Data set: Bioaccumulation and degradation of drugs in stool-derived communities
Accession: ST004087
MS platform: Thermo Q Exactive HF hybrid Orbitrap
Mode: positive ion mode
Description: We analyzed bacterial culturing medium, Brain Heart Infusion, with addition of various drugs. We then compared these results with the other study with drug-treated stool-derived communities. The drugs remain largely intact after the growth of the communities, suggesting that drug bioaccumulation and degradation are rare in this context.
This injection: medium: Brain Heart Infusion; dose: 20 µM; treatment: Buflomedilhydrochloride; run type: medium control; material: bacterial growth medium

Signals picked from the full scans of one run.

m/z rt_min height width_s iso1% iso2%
434.000 2.52 3.0e6 2 14 -
501.987 2.52 2.2e6 2 - -
634.876 2.52 1.5e6 3 - -
236.071 2.52 1.3e6 5 - -
702.864 2.52 1.1e6 3 - -
637.962 2.52 8.1e5 2 - -
437.086 2.52 7.0e5 2 - -
838.839 2.52 5.7e5 3 - -
101.003 2.52 5.5e5 4 - -
705.950 2.52 5.2e5 2 - -
505.074 2.52 3.6e5 2 - -
498.901 2.53 3.5e6 3 8 -
566.889 2.53 2.0e6 3 13 -
433.242 2.53 1.8e6 7 20 -
569.975 2.53 1.2e6 2 - -
170.100 2.53 8.5e5 2 - -
80.131 2.53 6.9e5 3 - -
573.061 2.53 4.2e5 2 - -
203.077 2.53 4.0e5 2 - -
126.137 2.54 2.7e6 3 - -
369.062 2.54 1.3e6 2 - -
345.101 2.54 7.5e5 3 - -
132.003 2.54 7.0e5 3 - -
399.235 2.54 7.0e5 3 - -
589.147 2.54 4.5e5 3 - -
505.037 2.54 3.9e5 2 - -
218.152 2.54 3.8e5 5 - -
541.168 2.54 3.5e5 3 - -
274.028 2.54 3.4e5 3 - -
523.212 2.54 3.3e5 3 - -
301.075 2.54 2.5e6 3 - -
497.205 2.54 1.2e6 4 27 -
277.114 2.54 1.0e6 3 - -
313.075 2.54 7.8e5 3 - -
581.939 2.54 6.6e5 2 - -
206.040 2.54 6.6e5 2 - -
340.185 2.54 6.0e5 4 - -
449.050 2.54 5.9e5 2 - -
381.062 2.54 5.3e5 3 - -
519.186 2.54 5.0e5 2 - -
382.195 2.54 4.9e5 3 - -
331.085 2.54 4.5e5 3 - -
351.997 2.54 4.1e5 2 - -
424.217 2.54 4.0e5 4 - -
265.060 2.54 3.2e5 2 - -
416.139 2.54 3.2e5 3 - -
431.984 2.54 3.1e5 2 - -
233.087 2.55 4.1e6 3 10 -
146.118 2.55 3.7e6 4 10 -
377.976 2.55 2.7e6 3 - -
296.009 2.55 1.9e6 2 - -
445.964 2.55 1.6e6 3 - -
216.022 2.55 1.3e6 3 - -
180.074 2.55 1.2e6 3 - -
279.134 2.55 1.1e6 4 - -
521.160 2.55 1.1e6 3 - -
513.951 2.55 9.6e5 2 - -
376.187 2.55 8.1e5 5 - -
318.202 2.55 8.0e5 3 - -
284.009 2.55 6.6e5 2 - -
296.158 2.55 6.0e5 4 - -
491.250 2.55 6.0e5 3 - -
363.997 2.55 5.8e5 2 - -
173.092 2.55 4.8e5 4 - -
437.050 2.55 4.3e5 2 - -
402.124 2.55 4.1e5 3 - -
467.175 2.55 3.9e5 4 - -
252.096 2.55 3.8e5 2 - -
648.262 2.55 3.7e5 2 - -
513.233 2.55 3.1e5 3 - -
620.203 2.55 3.0e5 2 - -
286.090 2.55 3.0e5 3 - -
211.105 2.56 4.3e6 4 9 -
477.196 2.56 4.2e6 3 23 -
148.035 2.56 3.3e6 3 - -
228.022 2.56 3.0e6 2 - -
475.222 2.56 1.9e6 4 22 -
499.178 2.56 1.6e6 3 24 -
530.234 2.56 1.5e6 3 30 -
255.132 2.56 1.2e6 6 - -
209.092 2.56 7.0e5 4 - -
380.143 2.56 6.4e5 3 - -
552.215 2.56 6.1e5 3 - -
275.062 2.56 5.3e5 4 - -
394.158 2.56 4.8e5 3 - -
326.182 2.56 4.2e5 5 - -
384.112 2.56 3.7e5 5 - -
102.092 2.56 3.5e5 17 - -
318.148 2.56 3.3e5 3 - -
280.090 2.56 3.3e5 2 - -
375.188 2.56 3.2e5 4 - -
387.161 2.56 3.1e5 3 - -
150.998 2.56 3.0e5 2 - -
184.094 2.56 3.2e6 3 9 -
247.080 2.56 2.5e6 4 17 29
325.038 2.56 2.4e6 2 - -
311.059 2.56 1.6e6 2 - -
221.096 2.56 1.5e6 4 - -
225.035 2.56 1.5e6 3 - -
167.082 2.56 1.4e6 3 - -
358.161 2.56 1.4e6 3 - -
117.068 2.56 1.1e6 3 - -
272.160 2.56 1.0e6 3 - -
271.040 2.56 9.2e5 3 - -
393.026 2.56 9.1e5 2 - -
379.047 2.56 8.2e5 2 - -
274.176 2.56 7.0e5 4 - -
330.140 2.56 6.3e5 4 - -
372.177 2.56 6.2e5 3 - -
243.077 2.56 6.1e5 3 - -
523.201 2.56 6.0e5 2 - -
215.040 2.56 6.0e5 3 - -
186.087 2.56 5.9e5 3 - -
461.013 2.56 5.7e5 2 - -
398.127 2.56 4.8e5 4 - -
553.334 2.56 4.7e5 4 - -
80.050 2.56 4.6e5 3 - -
536.269 2.56 4.6e5 3 - -
328.151 2.56 4.5e5 2 - -
290.109 2.56 4.2e5 4 - -
373.159 2.56 4.1e5 4 - -
338.169 2.56 4.0e5 4 - -
338.119 2.56 3.9e5 3 - -
604.298 2.57 3.9e6 2 36 -
69.034 2.57 2.7e6 3 - -
205.068 2.57 1.9e6 2 - -
303.056 2.57 1.8e6 2 - -
101.060 2.57 1.8e6 3 - -
199.108 2.57 1.6e6 3 - -
227.103 2.57 1.6e6 3 - -
626.280 2.57 1.0e6 3 40 -
571.272 2.57 9.8e5 2 - -
501.219 2.57 9.4e5 2 47 -
514.287 2.57 8.8e5 3 - -
360.213 2.57 8.1e5 4 - -
316.187 2.57 7.9e5 7 - -
263.098 2.57 7.5e5 4 - -
231.098 2.57 7.0e5 3 - -
153.066 2.57 6.4e5 3 - -
126.022 2.57 5.7e5 3 - -
143.118 2.57 5.6e5 4 - -
593.254 2.57 5.4e5 2 - -
68.050 2.57 5.2e5 3 - -
440.128 2.57 4.5e5 2 - -
299.059 2.57 4.3e5 2 - -
116.422 2.57 3.7e5 2 - -
358.197 2.57 3.6e5 5 - -
197.053 2.57 3.2e5 3 - -
354.077 2.58 3.4e6 2 13 -
371.229 2.58 1.9e6 2 - -
100.076 2.58 1.8e6 5 - -
138.053 2.58 9.5e5 2 - -
359.229 2.58 8.1e5 4 - -
518.246 2.58 8.0e5 2 - -
628.330 2.58 7.3e5 3 - -
445.193 2.58 7.1e5 4 - -
418.145 2.58 5.9e5 2 - -
402.235 2.58 5.5e5 6 - -
348.160 2.58 4.6e5 4 - -
499.220 2.58 4.2e5 2 - -
383.229 2.58 4.2e5 3 - -
405.212 2.58 3.8e5 2 - -
374.229 2.58 3.5e5 3 - -
264.108 2.58 3.1e5 2 - -
387.224 2.59 3.8e6 3 19 -
308.158 2.59 3.2e6 3 - -
316.137 2.59 2.1e6 4 - -
229.118 2.59 1.9e6 4 - -
274.091 2.59 1.9e6 2 - -
327.116 2.59 1.3e6 2 - -
148.097 2.59 1.2e6 5 - -
354.164 2.59 1.1e6 3 - -
277.090 2.59 1.1e6 2 - -
750.286 2.59 8.8e5 1 - -
431.188 2.59 8.6e5 2 - -
557.819 2.59 7.2e5 2 68 -
395.263 2.59 5.3e5 2 - -
281.113 2.59 4.7e5 2 - -
118.123 2.59 4.4e5 10 - -
650.312 2.59 3.8e5 3 - -
244.093 2.59 3.5e5 3 - -
647.387 2.59 3.1e5 2 - -
373.281 2.59 3.2e6 3 19 -
356.145 2.59 3.1e6 2 - -
325.148 2.59 2.6e6 2 - -
253.118 2.59 2.4e6 2 12 -
225.098 2.59 2.2e6 3 - -
312.153 2.59 2.1e6 3 - -
281.074 2.59 1.6e6 2 - -
295.129 2.59 1.5e6 2 - -
342.164 2.59 1.3e6 2 - -
463.217 2.59 9.4e5 2 - -
276.144 2.59 9.3e5 4 - -
472.205 2.59 9.0e5 2 - -
330.130 2.59 8.8e5 2 - -
365.180 2.59 7.8e5 5 - -
378.127 2.59 7.6e5 2 - -
198.097 2.59 7.5e5 3 - -
379.195 2.59 7.2e5 2 - -
421.256 2.59 7.1e5 2 - -
275.101 2.59 7.1e5 2 - -
368.180 2.59 6.2e5 5 - -
381.211 2.59 5.5e5 2 - -
395.190 2.59 4.9e5 4 - -
561.286 2.59 4.6e5 2 - -
351.165 2.59 4.4e5 6 - -
347.156 2.59 3.8e5 2 - -
383.191 2.59 3.6e5 2 - -
242.150 2.59 3.1e5 4 - -
162.075 2.59 3.1e5 5 - -
144.102 2.60 4.0e6 2 - -
585.324 2.60 3.8e6 3 30 -
706.375 2.60 2.9e6 2 31 -
690.344 2.60 2.4e6 2 31 -
346.197 2.60 1.9e6 3 16 -
310.176 2.60 1.4e6 2 - -
607.306 2.60 1.2e6 2 - -
102.055 2.60 1.0e6 2 - -
510.233 2.60 9.2e5 2 - -
330.166 2.60 8.2e5 2 - -
111.589 2.60 7.7e5 2 - -
452.248 2.60 7.6e5 2 - -
339.164 2.60 6.5e5 4 - -
324.155 2.60 6.1e5 5 - -
447.260 2.60 6.0e5 2 - -
542.246 2.60 5.9e5 2 - -
774.904 2.60 5.8e5 4 98 -
462.233 2.60 5.8e5 2 - -
479.298 2.60 5.6e5 2 - -
353.180 2.60 5.5e5 2 - -
174.087 2.60 5.4e5 6 - -
430.266 2.60 5.1e5 2 - -
367.195 2.60 4.9e5 2 - -
369.175 2.60 4.2e5 3 - -
180.087 2.60 3.7e5 3 - -
378.169 2.60 3.6e5 2 - -
493.239 2.60 3.5e5 2 - -
208.181 2.60 3.3e5 2 - -
329.219 2.60 3.3e5 2 - -
139.098 2.60 3.2e5 3 - -
625.296 2.60 3.1e5 2 - -
197.090 2.61 3.8e6 2 - -
664.328 2.61 3.0e6 2 - -
728.305 2.61 2.8e6 2 38 13
207.080 2.61 2.6e6 2 - -
134.081 2.61 2.6e6 2 - -
454.266 2.61 2.4e6 2 - -
488.251 2.61 2.4e6 3 33 -
436.216 2.61 2.3e6 6 - -
471.189 2.61 2.2e6 2 - -
345.213 2.61 1.8e6 2 - -
251.106 2.61 1.6e6 2 - -
776.347 2.61 9.2e5 2 38 -
366.165 2.61 9.1e5 2 - -
316.127 2.61 8.6e5 2 - -
470.334 2.61 8.2e5 2 - -
328.139 2.61 7.9e5 5 - -
337.161 2.61 7.0e5 2 - -
375.224 2.61 5.1e5 4 - -
419.243 2.61 5.1e5 2 - -
88.076 2.61 5.0e5 6 - -
401.239 2.61 4.2e5 2 - -
422.201 2.61 4.0e5 2 - -
527.319 2.61 3.8e5 2 - -
377.192 2.61 3.8e5 3 - -
227.139 2.61 3.8e5 2 - -
798.327 2.61 3.8e5 2 - -
322.143 2.61 3.7e5 2 - -
283.127 2.61 4.3e6 4 14 -
294.145 2.61 3.7e6 2 16 -
129.102 2.61 3.2e6 2 - -
603.313 2.61 1.9e6 4 39 -
148.043 2.61 1.2e6 2 - -
391.198 2.61 1.2e6 2 - -
298.137 2.61 8.6e5 4 - -
157.097 2.61 7.8e5 2 - -
349.208 2.61 7.6e5 2 - -
417.234 2.61 5.5e5 10 - -
326.169 2.61 4.9e5 7 - -
429.235 2.61 4.7e5 3 - -
365.192 2.61 4.3e5 3 - -
240.134 2.61 3.4e5 4 - -
206.165 2.61 3.2e5 2 - -
184.072 2.61 3.0e5 2 - -
245.077 2.62 4.0e6 2 11 -
127.050 2.62 2.5e6 2 - -
387.271 2.62 2.4e6 3 19 -
401.287 2.62 2.2e6 5 22 -
385.219 2.62 2.1e6 2 13 -
304.187 2.62 2.0e6 2 - -
578.249 2.62 2.0e6 2 36 -
302.171 2.62 1.5e6 3 - -
632.323 2.62 8.6e5 2 - -
447.244 2.62 8.6e5 2 - -
366.177 2.62 8.0e5 2 - -
209.090 2.62 6.7e5 2 - -
594.325 2.62 6.6e5 2 - -
471.220 2.62 6.3e5 2 - -
435.271 2.62 5.6e5 4 - -
471.256 2.62 5.6e5 2 - -
776.425 2.62 5.3e5 2 117 -
395.203 2.62 5.1e5 4 - -
568.272 2.62 4.8e5 2 - -
446.261 2.62 4.7e5 4 - -
310.140 2.62 4.6e5 3 - -
122.081 2.62 4.5e5 3 - -
188.105 2.62 4.5e5 2 - -
288.119 2.62 4.4e5 2 - -
284.161 2.62 4.3e5 3 - -
210.076 2.62 4.2e5 2 - -
272.124 2.62 4.1e5 3 - -
358.140 2.62 3.6e5 2 - -
505.215 2.62 3.5e5 2 - -
252.109 2.63 3.4e6 4 11 -
217.082 2.63 3.2e6 2 - -
258.145 2.63 2.0e6 2 - -
407.229 2.63 1.7e6 3 22 -
336.159 2.63 1.5e6 2 - -
329.182 2.63 1.5e6 8 19 -
506.298 2.63 1.3e6 3 26 -
213.123 2.63 1.1e6 4 - -
373.208 2.63 1.1e6 5 - -
285.144 2.63 9.8e5 4 - -
355.198 2.63 8.5e5 2 - -
368.229 2.63 7.5e5 4 - -
409.182 2.63 7.5e5 2 - -
256.129 2.63 7.3e5 2 - -
520.297 2.63 7.1e5 2 - -
65.285 2.63 6.9e5 2 - -
413.239 2.63 6.6e5 4 - -
314.135 2.63 5.4e5 2 - -
65.286 2.63 5.4e5 3 - -
112.100 2.63 5.3e5 2 - -
513.303 2.63 5.0e5 2 - -
821.386 2.63 4.1e5 2 - -
663.383 2.63 4.1e5 2 - -
388.220 2.63 3.6e5 6 - -
262.142 2.63 3.0e5 2 - -
303.145 2.63 4.0e6 2 - -
279.137 2.63 3.9e6 3 - -
169.097 2.63 3.9e6 3 7 -
856.441 2.63 3.5e6 2 45 15
277.085 2.63 3.5e6 2 11 -
247.140 2.63 2.3e6 2 - -
351.176 2.63 2.0e6 3 12 -
763.913 2.63 1.7e6 3 96 -
761.435 2.63 1.1e6 2 85 -
878.423 2.63 1.0e6 2 31 -
408.198 2.63 8.5e5 3 - -
518.246 2.63 8.1e5 2 - -
152.071 2.63 7.8e5 3 - -
484.325 2.63 5.6e5 6 - -
329.145 2.63 5.5e5 5 - -
299.067 2.63 4.8e5 2 - -
331.161 2.63 4.4e5 3 - -
376.154 2.63 4.3e5 2 - -
272.135 2.63 3.8e5 2 - -
289.187 2.63 3.7e5 2 - -
498.292 2.63 3.3e5 2 - -
290.171 2.64 4.2e6 5 15 -
578.285 2.64 2.8e6 2 26 -
280.090 2.64 1.5e6 2 - -
400.219 2.64 1.2e6 6 - -
393.249 2.64 8.9e5 2 - -
600.267 2.64 8.4e5 2 - -
341.182 2.64 8.0e5 2 - -
403.219 2.64 6.7e5 8 - -
265.122 2.64 6.3e5 2 - -
280.129 2.64 5.5e5 2 - -
848.929 2.64 5.3e5 3 131 -
241.082 2.64 5.0e5 2 - -
535.251 2.64 4.4e5 2 - -
507.212 2.64 4.4e5 2 - -
228.098 2.64 4.3e5 2 - -
342.156 2.64 3.9e5 2 - -
145.097 2.64 3.8e5 3 - -
444.209 2.64 3.6e5 2 - -
246.156 2.64 3.6e5 2 - -
171.113 2.64 3.6e5 4 - -
534.259 2.64 3.4e5 2 - -
310.669 2.64 3.0e5 5 - -
282.142 2.65 2.6e6 5 - -
337.679 2.65 1.9e6 2 41 -
504.246 2.65 1.6e6 3 31 -
194.165 2.65 1.1e6 3 - -
433.193 2.65 9.7e5 2 - -
211.105 2.65 7.4e5 2 - -
147.076 2.65 6.1e5 4 - -
385.073 2.65 5.0e5 2 - -
400.198 2.65 4.8e5 2 - -
466.207 2.65 4.8e5 3 - -
74.928 2.65 3.7e5 2 - -
465.201 2.65 3.4e5 3 - -
543.314 2.65 3.3e5 4 - -
126.091 2.65 3.1e5 2 - -
239.103 2.65 4.2e6 4 11 -
276.155 2.65 3.7e6 5 16 -
237.090 2.65 3.3e6 2 - -
112.076 2.65 2.3e6 2 - -
347.156 2.65 1.5e6 2 - -
